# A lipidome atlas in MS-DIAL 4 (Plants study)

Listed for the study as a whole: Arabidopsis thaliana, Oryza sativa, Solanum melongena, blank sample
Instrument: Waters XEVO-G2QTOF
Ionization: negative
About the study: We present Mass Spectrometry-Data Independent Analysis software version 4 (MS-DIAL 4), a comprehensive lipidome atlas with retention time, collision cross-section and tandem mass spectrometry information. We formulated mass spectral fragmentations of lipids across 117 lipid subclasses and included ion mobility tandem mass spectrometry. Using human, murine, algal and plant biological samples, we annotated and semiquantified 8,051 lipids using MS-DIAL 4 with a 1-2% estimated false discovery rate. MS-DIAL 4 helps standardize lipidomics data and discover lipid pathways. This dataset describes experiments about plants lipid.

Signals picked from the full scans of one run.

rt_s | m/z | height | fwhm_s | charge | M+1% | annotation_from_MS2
92 | 221.8424 | 8.5e2 | 13 | - | - |
95 | 178.8418 | 2.2e3 | 120 | - | - |
96 | 560.3187 | 9.2e2 | 4 | - | - |
96 | 549.2836 | 7.3e2 | 2 | - | - |
96 | 576.3038 | 7.5e2 | 3 | - | - |
100 | 144.9222 | 1.0e3 | 4 | - | - |
100 | 564.3311 | 7.6e2 | 2 | - | - |
101 | 255.8222 | 7.3e2 | 6 | - | - |
102 | 476.2808 | 1.0e3 | 3 | 1 | 20 |
104 | 255.8233 | 9.6e2 | 10 | - | - |
105 | 257.8185 | 9.9e2 | 19 | - | - |
106 | 180.8394 | 1.1e3 | 20 | - | - |
108 | 485.2832 | 2.4e3 | 4 | - | - |
111 | 540.3334 | 8.1e2 | 4 | - | - |
115 | 257.8220 | 7.8e2 | 4 | - | - |
115 | 452.2783 | 8.5e2 | 3 | 1 | 29 |
116 | 219.8462 | 1.5e3 | 20 | - | - |
119 | 221.8425 | 8.3e2 | 18 | - | - |
120 | 255.8223 | 9.1e2 | 13 | - | - |
123 | 917.5128 | 6.1e3 | 4 | 1 | 55 |
123 | 1031.4910 | 9.1e2 | 5 | 1 | 65 |
123 | 907.4874 | 1.6e3 | 4 | 1 | 56 |
123 | 934.5032 | 1.2e3 | 4 | 1 | 45 |
125 | 257.8189 | 9.8e2 | 13 | - | - |
128 | 610.3740 | 1.7e4 | 4 | 1 | 35 |
128 | 662.3403 | 7.6e2 | 5 | - | - |
129 | 493.2958 | 8.5e2 | 4 | 1 | 45 |
129 | 600.3443 | 8.1e2 | 5 | - | - |
130 | 219.8491 | 1.1e3 | 2 | - | - |
132 | 473.2872 | 2.0e3 | 2 | - | - |
132 | 144.9230 | 1.0e3 | 10 | - | - |
132 | 751.4348 | 8.6e2 | 3 | - | - |
132 | 255.8228 | 8.3e2 | 6 | - | - |
134 | 399.2757 | 7.9e2 | 3 | 1 | 26 |
135 | 221.8415 | 8.7e2 | 2 | - | - |
138 | 869.4399 | 4.2e3 | 5 | 1 | 62 |
138 | 807.4267 | 1.6e3 | 5 | - | - |
139 | 755.4603 | 2.3e4 | 4 | 1 | 49 |
139 | 745.4309 | 5.3e3 | 4 | 1 | 54 |
139 | 772.4495 | 4.8e3 | 4 | 1 | 48 |
139 | 823.4514 | 1.0e3 | 3 | 1 | 46 |
139 | 709.4607 | 7.6e2 | 3 | 1 | 42 |
139 | 709.4488 | 1.0e3 | 5 | - | - |
139 | 794.4765 | 7.1e2 | 3 | - | - |
142 | 219.8455 | 1.2e3 | 6 | - | - |
142 | 221.8413 | 1.0e3 | 4 | - | - |
143 | 377.1433 | 9.0e2 | 3 | - | - |
143 | 406.1463 | 8.4e2 | 2 | - | - |
143 | 378.1465 | 8.2e2 | 3 | - | - |
144 | 277.2174 | 7.4e3 | 3 | 1 | 18 |
144 | 255.8226 | 1.1e3 | 9 | - | - |
144 | 257.8194 | 9.2e2 | 11 | - | - |
144 | 406.1501 | 9.2e2 | 3 | - | - |
146 | 635.3890 | 8.6e2 | 3 | - | - |
146 | 221.8393 | 8.2e2 | 3 | - | - |
146 | 645.4173 | 3.5e3 | 4 | 1 | 47 |
146 | 853.4799 | 7.2e2 | 4 | 1 | 46 |
146 | 219.8421 | 8.9e2 | 1 | - | - |
147 | 646.4204 | 1.6e3 | 4 | 1 | 40 |
147 | 759.3935 | 7.2e2 | 2 | - | - |
148 | 870.4729 | 7.6e2 | 4 | - | - |
148 | 869.4739 | 1.5e3 | 3 | - | - |
148 | 895.5266 | 9.3e2 | 3 | - | - |
150 | 176.8429 | 1.6e3 | 41 | - | - |
151 | 101.9325 | 7.3e2 | 4 | - | - |
153 | 757.4752 | 1.9e3 | 3 | 1 | 43 |
153 | 635.3982 | 8.2e2 | 2 | - | - |
154 | 645.4192 | 2.0e3 | 4 | 1 | 45 |
157 | 867.5158 | 7.5e2 | 6 | - | - |
157 | 255.8237 | 8.9e2 | 8 | - | - |
158 | 852.5198 | 7.7e2 | 3 | - | - |
158 | 851.5180 | 1.9e3 | 5 | 1 | 49 |
160 | 219.8443 | 1.1e3 | 9 | - | - |
161 | 255.8213 | 9.5e2 | 5 | - | - |
161 | 797.4728 | 9.2e2 | 3 | - | - |
161 | 221.8414 | 7.5e2 | 3 | - | - |
161 | 279.2329 | 7.1e3 | 3 | 1 | 22 |
161 | 379.1578 | 8.0e2 | 2 | - | - |
161 | 398.1329 | 7.5e2 | 3 | - | - |
163 | 1013.5716 | 9.8e3 | 4 | 1 | 71 |
163 | 997.5754 | 3.5e3 | 5 | 1 | 53 |
163 | 1003.5432 | 3.2e3 | 4 | 1 | 50 |
163 | 998.5734 | 2.2e3 | 6 | 1 | 32 |
163 | 1127.5449 | 1.3e3 | 5 | 1 | 72 |
163 | 987.5466 | 1.2e3 | 6 | 1 | 58 |
163 | 995.5628 | 1.1e3 | 3 | 1 | 39 |
164 | 967.5642 | 5.2e3 | 4 | 1 | 57 |
165 | 1030.5596 | 1.0e3 | 5 | 1 | 47 |
168 | 831.4976 | 1.3e3 | 6 | - | - |
168 | 760.4780 | 7.2e2 | 3 | 1 | 23 |
168 | 257.8177 | 7.6e2 | 4 | - | - |
168 | 159.9744 | 7.4e2 | 6 | - | - |
169 | 848.4927 | 1.3e3 | 3 | - | - |
169 | 180.8389 | 1.1e3 | 4 | - | - |
169 | 197.8079 | 7.3e2 | 8 | - | - |
170 | 757.4669 | 7.6e2 | 5 | - | - |
170 | 847.4905 | 2.5e3 | 4 | - | - |
170 | 773.4619 | 1.3e3 | 4 | 1 | 38 |
171 | 257.8187 | 9.2e2 | 6 | - | - |
172 | 944.5918 | 1.3e3 | 4 | 1 | 55 |
172 | 852.5178 | 7.4e2 | 2 | - | - |
173 | 195.8100 | 7.4e2 | 3 | - | - |
173 | 255.8220 | 1.1e3 | 11 | - | - |
175 | 158.9751 | 3.9e3 | 46 | - | - |
175 | 255.2326 | 5.9e3 | 3 | 1 | 24 |
175 | 355.1619 | 1.4e3 | 3 | - | - |
175 | 856.5349 | 2.7e3 | 4 | 1 | 58 |
175 | 257.8216 | 9.1e2 | 2 | - | - |
175 | 842.4861 | 7.8e2 | 3 | - | - |
176 | 356.1663 | 8.6e2 | 2 | - | - |
176 | 219.8461 | 8.7e2 | 7 | - | - |
176 | 374.1349 | 8.1e2 | 3 | - | - |
179 | 851.5184 | 2.1e4 | 5 | 1 | 62 |
179 | 835.5232 | 1.1e4 | 6 | 1 | 47 |
179 | 965.4971 | 4.9e3 | 5 | 1 | 58 |
179 | 805.5118 | 4.8e3 | 5 | 1 | 53 |
179 | 841.4924 | 4.7e3 | 6 | 1 | 46 |
179 | 868.5095 | 3.3e3 | 5 | 1 | 48 |
179 | 825.4933 | 2.7e3 | 6 | 1 | 46 |
179 | 949.4966 | 2.0e3 | 6 | 1 | 85 |
179 | 903.4913 | 1.8e3 | 5 | 1 | 72 |
179 | 833.5135 | 1.5e3 | 5 | 1 | 45 |
179 | 919.5182 | 1.0e3 | 4 | 1 | 58 |
180 | 919.5023 | 9.6e2 | 6 | - | - |
181 | 281.2502 | 1.3e3 | 4 | - | - |
182 | 595.3799 | 9.6e2 | 3 | - | - |
182 | 605.4086 | 3.7e3 | 4 | 1 | 36 |
183 | 947.6028 | 1.5e3 | 3 | - | - |
183 | 219.8460 | 7.4e2 | 2 | - | - |
184 | 946.6031 | 2.9e3 | 6 | 1 | 55 |
185 | 991.5837 | 1.6e3 | 5 | 1 | 68 |
185 | 975.5962 | 8.2e2 | 4 | - | - |
186 | 945.5796 | 9.5e2 | 2 | - | - |
186 | 981.5578 | 9.2e2 | 3 | - | - |
186 | 842.5561 | 1.0e3 | 5 | - | - |
186 | 858.5532 | 7.8e3 | 3 | 1 | 46 |
188 | 832.5381 | 1.0e3 | 4 | - | - |
189 | 805.5318 | 1.1e3 | 3 | 1 | 54 |
190 | 827.5040 | 8.1e2 | 3 | 1 | 40 |
190 | 219.8482 | 7.2e2 | 3 | - | - |
190 | 843.5090 | 8.4e2 | 2 | - | - |
190 | 870.5334 | 7.2e2 | 1 | - | - |
190 | 593.4089 | 2.5e3 | 3 | 1 | 40 |
190 | 853.5359 | 2.0e3 | 4 | 1 | 49 |
190 | 835.5252 | 2.7e3 | 3 | - | - |
190 | 837.5382 | 1.4e3 | 4 | 1 | 57 |
191 | 734.4761 | 1.0e3 | 3 | 1 | 44 |
191 | 1001.6470 | 1.0e3 | 3 | 1 | 58 |
191 | 807.5248 | 8.7e2 | 4 | 1 | 33 |
192 | 922.6033 | 4.5e3 | 4 | 1 | 59 |
192 | 619.4241 | 1.1e4 | 3 | 1 | 37 |
192 | 609.3945 | 2.0e3 | 3 | 1 | 37 |
192 | 906.6140 | 7.5e2 | 3 | - | - |
192 | 159.9774 | 7.4e2 | 7 | - | - |
193 | 327.2908 | 8.6e3 | 4 | 1 | 28 | C20H39O3-
195 | 834.5476 | 7.0e3 | 9 | 1 | 57 |
195 | 195.8086 | 9.2e2 | 3 | - | - |
195 | 819.5639 | 7.3e2 | 4 | - | - |
195 | 837.4840 | 1.4e5 | 5 | 1 | 54 |
195 | 834.5520 | 6.5e3 | 6 | 1 | 62 |
195 | 938.4149 | 9.8e2 | 4 | - | - |
195 | 818.5523 | 8.5e2 | 7 | - | - |
195 | 905.4675 | 8.0e2 | 8 | - | - |
196 | 787.4684 | 2.6e3 | 6 | - | - |
196 | 936.4508 | 1.1e3 | 5 | - | - |
197 | 633.4402 | 1.2e3 | 7 | - | - |
199 | 607.4222 | 2.3e4 | 5 | 1 | 35 |
199 | 763.4574 | 8.3e3 | 5 | 1 | 48 | PG 36:7, C42H69O10P [M-H]-
199 | 597.3904 | 2.8e3 | 6 | - | - |
199 | 624.4111 | 8.4e2 | 6 | - | - |
200 | 619.4230 | 2.4e4 | 5 | 1 | 42 |
201 | 611.3935 | 1.4e3 | 3 | 1 | 38 |
201 | 636.4147 | 1.2e3 | 4 | - | - |
202 | 736.4954 | 3.0e3 | 3 | 1 | 43 |
202 | 765.4727 | 6.2e3 | 4 | 1 | 49 |
202 | 813.4843 | 5.5e3 | 4 | 1 | 47 |
203 | 283.2641 | 3.9e3 | 3 | 1 | 29 |
203 | 144.9238 | 8.1e2 | 19 | - | - |
203 | 255.8224 | 7.3e2 | 3 | - | - |
203 | 715.4554 | 7.7e2 | 3 | - | - |
203 | 219.8448 | 7.2e2 | 9 | - | - |
204 | 100.9329 | 4.3e3 | 82 | 1 | 13 |
204 | 759.4810 | 2.7e3 | 4 | 1 | 50 |
204 | 848.5708 | 2.0e3 | 3 | 1 | 59 |
204 | 767.4772 | 1.1e3 | 3 | - | - |
204 | 716.4623 | 8.1e2 | 1 | - | - |
204 | 609.4407 | 7.6e2 | 5 | - | - |
205 | 621.4381 | 3.5e4 | 5 | 1 | 41 |
205 | 801.4850 | 8.8e3 | 4 | 1 | 57 |
205 | 611.4075 | 3.4e3 | 6 | 1 | 45 |
205 | 967.5690 | 1.7e3 | 4 | - | - |
205 | 638.4283 | 1.3e3 | 5 | - | - |
205 | 1197.8731 | 9.0e2 | 4 | - | - |
207 | 839.5000 | 5.5e4 | 4 | 1 | 54 |
207 | 907.4919 | 1.0e3 | 6 | - | - |
208 | 855.5050 | 3.7e3 | 4 | 1 | 51 |
208 | 727.4577 | 2.8e3 | 4 | 1 | 40 |
209 | 765.4724 | 4.3e3 | 5 | - | - |
209 | 979.5680 | 1.2e3 | 3 | 1 | 53 |
210 | 813.4851 | 5.1e3 | 3 | 1 | 44 |
